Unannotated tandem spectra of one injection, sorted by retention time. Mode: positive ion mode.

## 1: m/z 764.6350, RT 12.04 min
107.965 [2]
131.108 [3]
179.118 [2]
191.071 [2]
199.087 [2]
210.119 [3]
300.221 [4]
302.213 [3]
310.257 [3]
390.269 [5]
488.307 [5]
518.435 [8]
545.412 [3]
597.326 [3]
597.349 [3]
618.899 [3]
682.987 [3]
690.452 [3]
735.498 [6]
742.474 [2]
755.530 [10]
764.638 [100]

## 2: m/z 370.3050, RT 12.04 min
83.041 [55]
100.085 [72]
101.065 [55]
111.045 [94]
111.052 [30]
124.089 [28]
128.072 [24]
129.081 [67]
152.079 [33]
169.021 [31]
207.091 [30]
208.106 [29]
235.036 [44]
239.162 [46]
242.099 [25]
282.205 [29]
289.130 [30]
295.204 [100]
311.158 [33]
312.190 [28]
329.269 [28]
370.304 [48]

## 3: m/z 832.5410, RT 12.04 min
147.070 [7]
187.115 [3]
191.130 [4]
228.143 [3]
269.185 [2]
355.071 [5]
356.070 [3]
429.095 [2]
480.075 [2]
504.108 [2]
588.096 [3]
595.929 [3]
600.755 [2]
634.912 [2]
672.639 [3]
705.646 [2]
712.426 [3]
715.984 [3]
734.569 [3]
743.610 [3]
814.598 [3]
832.541 [100]

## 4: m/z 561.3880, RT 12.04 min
123.934 [4]
225.199 [4]
236.149 [4]
250.136 [5]
256.043 [5]
267.091 [4]
273.194 [6]
280.191 [7]
307.270 [5]
337.248 [5]
347.216 [5]
350.257 [4]
409.256 [4]
419.462 [6]
426.915 [4]
439.797 [4]
477.280 [5]
491.677 [4]
504.441 [5]
544.431 [4]
545.580 [5]
561.390 [100]

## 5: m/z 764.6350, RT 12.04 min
133.080 [5]
198.959 [3]
210.148 [3]
251.159 [3]
253.158 [4]
259.166 [3]
272.163 [7]
367.204 [4]
410.083 [4]
431.263 [3]
568.470 [7]
575.753 [6]
637.984 [5]
642.900 [3]
644.423 [4]
679.910 [3]
683.980 [5]
715.829 [3]
719.487 [7]
745.420 [6]
756.772 [3]
764.636 [100]

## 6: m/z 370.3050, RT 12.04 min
80.951 [18]
82.069 [55]
94.046 [18]
100.076 [22]
101.082 [25]
110.058 [59]
110.067 [18]
111.045 [100]
116.890 [19]
129.077 [18]
133.103 [26]
185.039 [16]
197.039 [21]
200.145 [33]
201.166 [19]
202.174 [16]
255.109 [20]
272.095 [17]
293.079 [21]
294.317 [17]
355.224 [24]
370.307 [86]

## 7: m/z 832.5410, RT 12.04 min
175.133 [3]
338.205 [4]
355.069 [11]
355.085 [4]
357.065 [4]
366.140 [4]
367.191 [8]
367.982 [4]
406.379 [4]
407.385 [6]
424.374 [5]
509.376 [9]
588.025 [6]
589.241 [8]
696.983 [4]
706.651 [6]
722.430 [4]
742.213 [4]
775.449 [4]
802.022 [4]
803.011 [4]
832.530 [100]

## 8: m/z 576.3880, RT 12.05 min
94.081 [9]
133.088 [9]
157.990 [10]
175.037 [9]
179.194 [8]
191.132 [11]
196.100 [9]
235.177 [10]
266.174 [9]
278.168 [8]
278.190 [14]
305.275 [9]
386.954 [8]
437.112 [10]
446.299 [9]
459.201 [11]
462.389 [18]
532.305 [12]
535.558 [10]
555.255 [11]
559.488 [9]
576.395 [100]

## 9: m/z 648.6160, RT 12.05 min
103.040 [8]
210.219 [37]
224.212 [8]
224.239 [100]
277.154 [18]
287.086 [8]
297.042 [14]
299.063 [9]
341.109 [11]
451.343 [42]
492.455 [8]
492.486 [36]
506.484 [21]
506.517 [21]
566.974 [12]
609.375 [10]
613.378 [10]
615.306 [9]
622.067 [11]
626.405 [8]
626.720 [9]
632.438 [17]

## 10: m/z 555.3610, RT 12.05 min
89.062 [41]
127.153 [59]
144.075 [20]
144.081 [33]
166.085 [21]
175.094 [41]
177.117 [100]
199.090 [24]
254.149 [37]
275.175 [48]
285.242 [24]
294.114 [50]
321.247 [23]
371.241 [57]
437.238 [23]
499.364 [21]
512.395 [27]
514.313 [30]
515.364 [30]
516.329 [26]
533.680 [32]
545.842 [26]

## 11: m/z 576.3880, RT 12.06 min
99.082 [8]
205.198 [7]
243.225 [5]
267.089 [5]
272.118 [7]
278.167 [9]
278.179 [9]
279.171 [9]
295.192 [18]
327.174 [7]
391.318 [10]
393.264 [6]
401.007 [8]
431.224 [8]
435.825 [6]
468.952 [12]
534.176 [6]
544.338 [8]
548.026 [10]
558.462 [7]
558.676 [11]
576.381 [100]

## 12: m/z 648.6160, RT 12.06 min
162.137 [11]
182.200 [12]
196.202 [9]
207.074 [31]
210.224 [9]
212.038 [18]
215.062 [9]
224.236 [65]
238.258 [20]
239.259 [15]
266.287 [24]
352.222 [12]
374.320 [22]
450.274 [11]
463.349 [9]
492.478 [100]
493.483 [16]
506.498 [39]
507.507 [25]
531.345 [46]
531.391 [9]
549.743 [12]

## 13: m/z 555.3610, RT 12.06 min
69.067 [49]
102.070 [53]
124.086 [61]
125.061 [53]
138.095 [41]
144.068 [54]
144.074 [51]
269.224 [44]
272.147 [41]
304.205 [100]
313.208 [41]
313.309 [41]
321.917 [58]
327.242 [42]
328.972 [44]
363.043 [56]
371.232 [47]
468.125 [47]
481.338 [47]
495.373 [51]
533.357 [39]
537.278 [61]

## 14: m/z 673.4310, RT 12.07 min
132.075 [55]
179.090 [25]
180.143 [34]
193.135 [22]
223.086 [18]
230.150 [17]
288.705 [78]
301.118 [28]
323.009 [29]
327.931 [23]
344.188 [19]
373.119 [22]
385.251 [19]
448.219 [46]
478.238 [19]
503.826 [19]
509.251 [42]
547.348 [27]
595.376 [19]
614.798 [31]
655.748 [33]
673.435 [100]

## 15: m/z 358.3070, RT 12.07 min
83.047 [43]
116.052 [100]
118.987 [37]
133.107 [52]
140.921 [28]
155.072 [34]
161.127 [38]
168.890 [35]
181.055 [31]
185.112 [38]
235.121 [43]
240.270 [29]
246.095 [51]
247.144 [29]
262.214 [32]
279.699 [32]
315.225 [35]
318.288 [31]
330.255 [29]
340.292 [31]
342.225 [32]
358.307 [56]

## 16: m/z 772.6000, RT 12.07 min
117.093 [2]
133.089 [2]
184.075 [2]
250.897 [2]
292.144 [3]
296.188 [2]
297.272 [2]
298.276 [2]
371.194 [2]
442.228 [2]
476.203 [2]
557.309 [2]
624.375 [2]
665.392 [2]
733.304 [2]
738.997 [2]
739.507 [2]
754.351 [2]
754.672 [2]
760.455 [4]
769.320 [2]
772.607 [100]

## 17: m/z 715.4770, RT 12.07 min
89.063 [4]
284.220 [5]
286.917 [6]
307.209 [6]
315.135 [5]
327.298 [5]
371.011 [5]
410.145 [6]
418.223 [4]
452.948 [5]
453.819 [6]
455.333 [5]
479.323 [4]
495.302 [5]
509.320 [4]
515.302 [4]
600.222 [4]
615.526 [7]
696.392 [5]
698.408 [7]
700.737 [4]
715.471 [100]

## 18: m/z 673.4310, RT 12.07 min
183.105 [41]
210.149 [41]
224.128 [42]
251.134 [42]
285.007 [53]
369.142 [51]
412.960 [56]
415.185 [58]
434.246 [68]
448.219 [54]
468.301 [100]
490.822 [88]
507.245 [69]
525.389 [46]
531.322 [46]
544.348 [58]
558.675 [42]
576.871 [47]
579.844 [51]
593.403 [46]
598.989 [97]
620.113 [47]

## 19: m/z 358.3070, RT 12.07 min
102.063 [27]
121.097 [22]
122.915 [24]
125.079 [24]
136.119 [31]
138.104 [34]
140.076 [29]
155.106 [23]
161.026 [29]
162.064 [22]
175.159 [51]
206.121 [22]
245.201 [23]
247.248 [38]
271.157 [31]
302.148 [36]
310.003 [25]
318.285 [24]
324.995 [49]
325.988 [22]
342.251 [27]
358.312 [100]

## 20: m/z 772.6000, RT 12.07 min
149.135 [2]
161.121 [4]
175.143 [4]
213.117 [6]
297.283 [3]
405.412 [3]
472.387 [3]
479.338 [4]
495.265 [3]
544.423 [3]
654.043 [3]
675.304 [3]
684.498 [3]
701.452 [3]
705.506 [3]
706.320 [3]
710.242 [3]
721.934 [3]
734.450 [3]
751.586 [2]
752.772 [3]
772.607 [100]

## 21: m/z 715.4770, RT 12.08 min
139.116 [3]
213.159 [2]
215.148 [2]
421.108 [3]
421.742 [5]
438.283 [5]
443.309 [5]
459.306 [3]
474.137 [4]
477.222 [3]
506.597 [2]
511.763 [3]
533.305 [2]
543.288 [3]
574.479 [3]
591.392 [3]
612.559 [5]
653.127 [4]
656.422 [5]
684.467 [6]
686.845 [3]
715.477 [100]

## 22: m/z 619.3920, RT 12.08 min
156.065 [63]
199.105 [65]
201.127 [38]
223.891 [36]
280.211 [30]
374.878 [43]
413.247 [34]
415.242 [32]
463.274 [32]
463.382 [39]
478.234 [30]
503.001 [34]
546.367 [36]
562.401 [30]
583.398 [100]
583.438 [30]
584.398 [45]
584.905 [39]
590.071 [54]
596.708 [34]
604.287 [31]
609.567 [43]

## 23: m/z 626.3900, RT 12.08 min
125.098 [3]
177.120 [4]
179.110 [4]
211.098 [3]
231.138 [7]
269.061 [3]
278.183 [3]
280.829 [4]
283.156 [3]
283.271 [4]
305.734 [4]
352.875 [4]
427.313 [5]
430.297 [3]
526.328 [4]
570.185 [4]
578.380 [4]
581.260 [3]
590.362 [7]
591.408 [4]
613.833 [3]
626.399 [100]

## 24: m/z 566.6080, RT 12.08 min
102.054 [45]
112.108 [54]
133.092 [41]
200.027 [43]
244.847 [43]
277.180 [41]
277.192 [43]
279.229 [68]
282.284 [100]
297.261 [55]
310.185 [45]
355.176 [41]
417.258 [52]
442.800 [46]
443.810 [77]
468.346 [46]
478.131 [73]
521.330 [82]
525.319 [39]
529.319 [59]
530.428 [93]
544.001 [77]

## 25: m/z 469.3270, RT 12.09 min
85.099 [6]
101.052 [3]
101.064 [17]
109.104 [10]
111.046 [22]
114.093 [4]
129.051 [6]
135.124 [4]
138.141 [3]
239.146 [4]
290.878 [3]
323.296 [3]
329.184 [6]
357.163 [4]
411.188 [3]
415.295 [4]
428.323 [100]
429.201 [3]
429.293 [6]
429.331 [12]
452.312 [4]
469.327 [10]

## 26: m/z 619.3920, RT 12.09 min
134.104 [39]
148.089 [39]
185.087 [45]
307.170 [77]
343.274 [47]
364.362 [43]
413.132 [45]
455.317 [43]
522.604 [50]
539.247 [59]
548.853 [70]
551.683 [59]
558.662 [47]
560.331 [50]
576.434 [47]
579.229 [88]
583.403 [39]
584.403 [66]
596.709 [75]
597.055 [100]
603.454 [41]
605.117 [45]

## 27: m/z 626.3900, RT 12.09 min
91.052 [46]
109.103 [48]
117.094 [46]
145.126 [42]
150.054 [96]
195.124 [73]
209.160 [58]
253.168 [50]
279.126 [71]
367.188 [100]
400.293 [75]
457.318 [54]
473.259 [50]
519.323 [52]
543.142 [75]
555.399 [48]
581.355 [48]
584.380 [46]
603.405 [52]
617.865 [73]
622.087 [63]
623.378 [60]

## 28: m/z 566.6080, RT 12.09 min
156.095 [14]
167.002 [19]
187.013 [16]
256.841 [15]
268.275 [13]
274.103 [13]
277.177 [44]
277.186 [22]
301.075 [19]
301.273 [14]
327.112 [15]
367.209 [38]
375.239 [16]
417.306 [15]
439.275 [27]
445.299 [14]
463.042 [16]
529.348 [58]
530.439 [24]
533.362 [100]
543.996 [14]
544.659 [26]

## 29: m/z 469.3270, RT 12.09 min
57.053 [5]
96.928 [4]
101.060 [11]
111.041 [12]
111.049 [9]
111.056 [19]
111.114 [4]
119.081 [3]
123.117 [16]
129.056 [11]
175.128 [5]
201.137 [11]
262.088 [8]
268.268 [4]
341.299 [3]
341.311 [9]
357.229 [8]
401.194 [6]
402.263 [4]
428.320 [100]
429.323 [15]
469.323 [15]

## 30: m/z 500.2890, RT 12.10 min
97.066 [37]
119.054 [53]
150.031 [42]
172.034 [37]
215.072 [100]
215.135 [47]
241.065 [35]
241.081 [46]
266.965 [74]
298.201 [40]
303.063 [58]
313.177 [39]
328.287 [44]
363.081 [39]
450.374 [51]
457.684 [42]
459.324 [84]
460.283 [49]
483.387 [44]
487.234 [44]
487.313 [89]
500.289 [77]

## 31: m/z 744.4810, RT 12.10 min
97.102 [2]
133.087 [3]
133.097 [4]
175.135 [1]
231.114 [1]
285.297 [1]
290.138 [2]
362.232 [2]
386.388 [1]
417.045 [1]
419.299 [2]
497.195 [1]
561.212 [2]
579.387 [1]
603.542 [2]
604.535 [1]
607.944 [1]
671.494 [2]
716.459 [9]
723.905 [2]
731.147 [1]
744.489 [100]

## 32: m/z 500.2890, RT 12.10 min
164.917 [37]
221.151 [26]
223.094 [54]
247.098 [34]
301.068 [27]
308.303 [27]
338.878 [26]
339.148 [24]
357.202 [32]
368.163 [31]
395.038 [60]
443.143 [38]
459.286 [92]
459.302 [61]
459.325 [24]
464.389 [33]
467.132 [24]
500.292 [100]

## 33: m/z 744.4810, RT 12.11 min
103.044 [2]
117.091 [2]
177.113 [2]
178.118 [2]
208.128 [1]
222.140 [2]
237.042 [1]
317.166 [2]
363.218 [1]
378.901 [3]
418.257 [1]
527.238 [2]
621.287 [1]
623.747 [2]
629.310 [2]
672.436 [1]
673.480 [3]
692.409 [3]
716.458 [6]
723.458 [2]
730.966 [2]
744.491 [100]

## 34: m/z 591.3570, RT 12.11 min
157.128 [68]
189.016 [100]
223.007 [30]
235.128 [30]
263.127 [57]
334.157 [32]
335.154 [34]
355.085 [26]
365.218 [34]
394.296 [31]
401.281 [26]
404.234 [36]
410.407 [51]
425.344 [45]
433.988 [32]
437.229 [33]
494.360 [53]
508.961 [28]
536.331 [29]
550.234 [28]
565.912 [47]
581.869 [49]

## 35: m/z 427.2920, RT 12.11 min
95.053 [37]
96.084 [30]
107.969 [48]
109.100 [34]
119.089 [28]
136.116 [22]
213.166 [22]
218.096 [23]
226.175 [33]
315.149 [23]
315.167 [100]
316.179 [29]
341.028 [57]
341.140 [22]
343.219 [28]
347.137 [24]
347.268 [45]
386.253 [70]
386.319 [23]
387.263 [28]
387.278 [97]
387.317 [33]

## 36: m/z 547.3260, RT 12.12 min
133.083 [52]
205.053 [89]
205.152 [55]
214.150 [35]
218.178 [71]
235.095 [63]
259.079 [43]
266.141 [37]
339.888 [78]
367.187 [72]
367.205 [100]
389.335 [38]
433.342 [66]
441.346 [37]
454.114 [72]
484.351 [37]
513.179 [58]
524.955 [51]
530.434 [57]
531.397 [54]
539.305 [49]

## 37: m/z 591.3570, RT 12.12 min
117.099 [23]
157.123 [18]
171.083 [21]
189.010 [55]
189.016 [31]
190.128 [24]
234.182 [29]
273.150 [24]
276.038 [25]
311.292 [23]
329.352 [19]
398.675 [37]
410.390 [37]
425.340 [35]
426.347 [21]
482.177 [22]
489.325 [100]
491.208 [37]
534.164 [23]
555.378 [30]
565.338 [37]
574.465 [19]

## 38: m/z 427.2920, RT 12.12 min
81.069 [61]
108.084 [33]
109.099 [33]
123.114 [41]
184.908 [85]
190.056 [33]
199.134 [37]
213.083 [68]
215.183 [37]
216.139 [50]
222.161 [44]
224.082 [76]
226.988 [33]
309.068 [54]
327.268 [37]
337.209 [52]
346.350 [57]
360.165 [43]
387.078 [33]
387.255 [65]
387.271 [100]

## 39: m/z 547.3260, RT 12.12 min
85.101 [9]
89.061 [15]
144.074 [9]
190.118 [8]
216.168 [9]
238.992 [9]
243.181 [7]
255.247 [11]
288.292 [17]
309.298 [13]
448.273 [12]
453.296 [11]
462.827 [14]
483.234 [8]
484.389 [9]
492.285 [8]
511.429 [18]
512.287 [7]
514.805 [13]
547.331 [100]

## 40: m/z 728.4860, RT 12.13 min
89.059 [10]
129.090 [16]
133.096 [9]
144.074 [9]
188.109 [20]
441.143 [11]
487.868 [15]
497.370 [14]
536.138 [13]
582.443 [16]
603.330 [15]
682.807 [9]
692.876 [9]
693.415 [9]
694.437 [79]
694.461 [84]
694.947 [100]
695.457 [35]
695.950 [18]
700.977 [12]
711.431 [10]
716.964 [9]

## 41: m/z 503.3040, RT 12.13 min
86.074 [100]
98.923 [30]
142.991 [32]
201.083 [51]
231.135 [36]
233.074 [30]
299.170 [33]
323.171 [55]
369.342 [41]
381.144 [36]
403.210 [36]
435.982 [41]
441.299 [47]
447.354 [45]
458.309 [32]
463.190 [32]
463.293 [89]
463.325 [32]
469.152 [36]
474.315 [45]
474.807 [36]
503.303 [78]

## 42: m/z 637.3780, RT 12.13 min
169.196 [33]
180.105 [39]
188.070 [76]
267.133 [60]
280.036 [37]
280.247 [26]
293.139 [29]
315.048 [33]
402.887 [61]
413.294 [30]
447.301 [28]
464.363 [28]
480.491 [28]
500.290 [37]
510.828 [70]
549.493 [100]
563.366 [82]
594.903 [37]
596.245 [29]
605.406 [27]
620.613 [48]
621.888 [29]

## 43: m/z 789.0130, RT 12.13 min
115.074 [2]
173.094 [4]
203.154 [2]
272.230 [3]
315.072 [3]
322.250 [3]
328.951 [2]
584.703 [3]
596.418 [4]
609.280 [4]
628.429 [3]
637.081 [5]
645.737 [4]
705.609 [2]
716.459 [3]
716.949 [3]
732.993 [4]
765.456 [3]
767.786 [3]
770.717 [4]
772.983 [2]
789.018 [100]

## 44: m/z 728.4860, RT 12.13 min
167.090 [8]
215.148 [17]
217.994 [9]
263.185 [7]
343.298 [7]
399.185 [8]
437.775 [7]
495.330 [7]
512.266 [8]
600.808 [14]
625.405 [7]
676.775 [7]
694.444 [100]
694.946 [45]
694.968 [42]
695.451 [26]
695.942 [11]
695.971 [10]
700.997 [7]
708.791 [9]
709.135 [8]
728.489 [11]

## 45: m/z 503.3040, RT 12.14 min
131.089 [47]
134.099 [73]
140.839 [78]
162.938 [44]
181.055 [62]
185.117 [60]
193.123 [51]
199.083 [58]
209.054 [93]
223.089 [47]
243.147 [100]
294.206 [53]
334.022 [56]
347.185 [69]
349.048 [53]
367.204 [69]
377.182 [47]
387.173 [64]
430.363 [47]
436.235 [53]
463.187 [51]
463.340 [47]

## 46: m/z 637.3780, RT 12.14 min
124.083 [57]
133.088 [35]
145.123 [35]
169.048 [69]
177.115 [38]
194.135 [38]
225.265 [34]
235.077 [41]
277.120 [34]
350.286 [100]
364.264 [40]
491.356 [34]
492.656 [32]
496.329 [38]
502.383 [35]
517.205 [38]
525.482 [43]
549.492 [43]
575.356 [37]
575.490 [32]
592.384 [35]
596.260 [35]

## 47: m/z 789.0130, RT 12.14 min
103.079 [4]
217.959 [5]
267.166 [4]
283.175 [4]
291.225 [8]
337.159 [4]
483.306 [4]
503.276 [4]
537.374 [5]
539.414 [5]
610.867 [6]
629.412 [5]
658.415 [8]
659.417 [4]
672.432 [7]
679.595 [5]
684.068 [6]
691.947 [4]
731.513 [6]
738.923 [4]
754.463 [5]
789.020 [100]

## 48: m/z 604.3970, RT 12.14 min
114.893 [49]
123.077 [35]
205.051 [40]
207.096 [38]
277.156 [60]
278.115 [53]
294.164 [47]
381.856 [41]
386.284 [37]
414.750 [57]
437.227 [62]
445.231 [59]
477.008 [44]
507.386 [59]
511.396 [76]
544.576 [38]
559.241 [51]
559.399 [44]
564.379 [100]
582.370 [100]
597.614 [38]
602.447 [37]

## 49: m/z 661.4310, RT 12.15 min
59.053 [22]
87.047 [19]
89.066 [60]
122.065 [19]
133.079 [35]
144.077 [40]
144.084 [51]
166.094 [100]
183.221 [20]
217.048 [20]
232.139 [24]
257.202 [19]
377.206 [20]
403.217 [38]
441.311 [20]
576.422 [18]
580.988 [43]
618.642 [18]
621.446 [18]
628.395 [36]
628.421 [48]
661.430 [45]

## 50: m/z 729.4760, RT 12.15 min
112.113 [4]
160.115 [5]
184.070 [5]
195.127 [4]
276.161 [4]
326.254 [3]
425.130 [4]
453.377 [4]
570.694 [5]
627.506 [8]
673.418 [5]
674.027 [6]
688.387 [3]
688.417 [4]
688.437 [6]
696.480 [4]
704.810 [4]
711.312 [3]
713.350 [6]
720.922 [5]
721.265 [8]
729.483 [100]

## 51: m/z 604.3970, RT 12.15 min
117.091 [60]
119.097 [100]
144.079 [38]
149.063 [33]
166.090 [81]
171.112 [44]
171.157 [60]
284.256 [56]
316.228 [44]
316.779 [35]
344.758 [40]
363.187 [48]
376.241 [57]
400.669 [43]
414.301 [54]
423.266 [52]
448.688 [52]
487.411 [44]
533.334 [36]
547.345 [48]
582.024 [48]
587.439 [41]

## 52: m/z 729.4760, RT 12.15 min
184.078 [2]
191.110 [3]
198.138 [2]
275.906 [2]
359.319 [7]
373.230 [3]
418.132 [3]
431.267 [3]
457.228 [3]
487.352 [2]
555.256 [2]
577.376 [2]
600.366 [2]
627.459 [2]
632.382 [3]
672.425 [4]
689.788 [2]
694.443 [3]
695.438 [4]
700.948 [3]
711.573 [3]
729.483 [100]

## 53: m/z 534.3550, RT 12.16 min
90.974 [26]
149.027 [36]
222.122 [100]
229.146 [35]
268.975 [36]
301.215 [28]
343.118 [36]
343.211 [26]
345.924 [31]
348.232 [38]
349.264 [28]
407.290 [50]
411.154 [29]
447.345 [28]
451.967 [46]
475.442 [39]
493.326 [57]
496.336 [28]
506.451 [26]
512.278 [26]
512.318 [29]
517.241 [32]

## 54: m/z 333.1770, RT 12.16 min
100.941 [57]
105.074 [50]
120.085 [57]
133.108 [45]
135.118 [60]
143.082 [43]
149.133 [50]
173.019 [74]
177.058 [45]
179.097 [57]
220.192 [100]
222.105 [60]
244.212 [52]
249.180 [45]
251.130 [43]
289.169 [79]
318.134 [43]

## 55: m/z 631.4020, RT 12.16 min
89.059 [6]
147.105 [5]
173.163 [13]
228.155 [4]
232.057 [5]
247.060 [5]
263.160 [5]
337.158 [5]
364.808 [5]
371.160 [4]
377.233 [7]
425.341 [11]
464.155 [4]
536.303 [6]
553.349 [7]
586.184 [5]
587.380 [6]
595.269 [5]
603.917 [8]
606.866 [7]
620.772 [5]
631.407 [100]

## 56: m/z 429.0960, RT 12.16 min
67.052 [19]
82.949 [48]
105.074 [19]
109.025 [19]
109.106 [100]
121.101 [19]
190.158 [25]
191.070 [20]
192.019 [19]
219.099 [19]
221.034 [20]
240.026 [47]
251.047 [24]
253.120 [30]
301.176 [19]
326.970 [21]
328.238 [22]
343.204 [21]
368.174 [21]
387.255 [36]
388.282 [31]
389.300 [39]

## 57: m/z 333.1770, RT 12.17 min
69.033 [65]
95.046 [68]
110.068 [62]
124.123 [62]
152.927 [59]
159.036 [62]
171.128 [100]
180.136 [53]
209.131 [62]
240.284 [59]
245.072 [71]
290.180 [71]
315.183 [82]

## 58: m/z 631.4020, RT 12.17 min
89.058 [51]
145.100 [45]
206.118 [45]
219.166 [44]
223.164 [73]
255.224 [85]
301.906 [44]
352.282 [51]
419.129 [38]
439.039 [44]
476.965 [60]
498.286 [53]
530.381 [40]
531.344 [60]
546.249 [38]
575.372 [45]
582.374 [51]
590.877 [58]
591.347 [42]
591.372 [100]
614.401 [45]
614.427 [44]

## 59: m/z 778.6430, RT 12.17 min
133.085 [47]
138.089 [45]
155.111 [98]
177.109 [45]
208.138 [42]
437.026 [69]
441.303 [60]
516.776 [47]
567.354 [75]
585.366 [62]
606.889 [44]
608.402 [49]
622.959 [56]
628.405 [45]
639.485 [80]
650.943 [65]
669.902 [45]
720.417 [51]
736.960 [100]
744.400 [44]
751.496 [82]
762.500 [44]

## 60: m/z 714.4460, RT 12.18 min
89.060 [13]
117.092 [11]
155.069 [22]
177.100 [13]
236.123 [27]
288.247 [37]
302.196 [14]
321.713 [14]
438.274 [26]
496.338 [13]
580.702 [13]
623.239 [25]
628.417 [12]
628.434 [13]
629.402 [12]
650.925 [15]
651.398 [13]
662.405 [11]
680.431 [24]
680.887 [11]
691.382 [13]
714.437 [100]

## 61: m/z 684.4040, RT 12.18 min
194.191 [21]
208.067 [6]
208.136 [7]
214.088 [10]
227.118 [6]
297.285 [8]
331.074 [8]
367.297 [8]
428.954 [7]
453.720 [10]
510.441 [17]
586.503 [7]
600.710 [7]
602.460 [23]
612.224 [10]
650.422 [100]
650.906 [12]
650.926 [31]
651.421 [30]
660.976 [9]
666.898 [9]
677.429 [16]

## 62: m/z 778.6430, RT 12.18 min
295.265 [5]
357.049 [4]
367.351 [9]
428.088 [4]
483.211 [4]
487.143 [4]
489.082 [6]
519.246 [4]
595.850 [5]
606.393 [7]
606.893 [5]
631.756 [10]
648.781 [4]
656.944 [6]
682.075 [4]
696.962 [4]
729.114 [4]
744.978 [8]
745.452 [8]
759.979 [8]
777.130 [4]
778.651 [100]

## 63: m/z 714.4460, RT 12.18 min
103.039 [8]
103.045 [8]
175.133 [5]
177.117 [11]
181.083 [5]
224.130 [8]
252.113 [5]
297.193 [7]
330.185 [5]
375.313 [5]
448.257 [6]
452.204 [5]
481.274 [7]
523.297 [6]
523.335 [7]
557.547 [7]
562.375 [11]
628.416 [7]
672.413 [7]
691.348 [8]
699.434 [6]
714.450 [100]

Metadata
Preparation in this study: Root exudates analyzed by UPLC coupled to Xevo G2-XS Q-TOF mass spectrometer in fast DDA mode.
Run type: pooled QC
Title: CoverCrop RootExudates LCMS/MS DDA
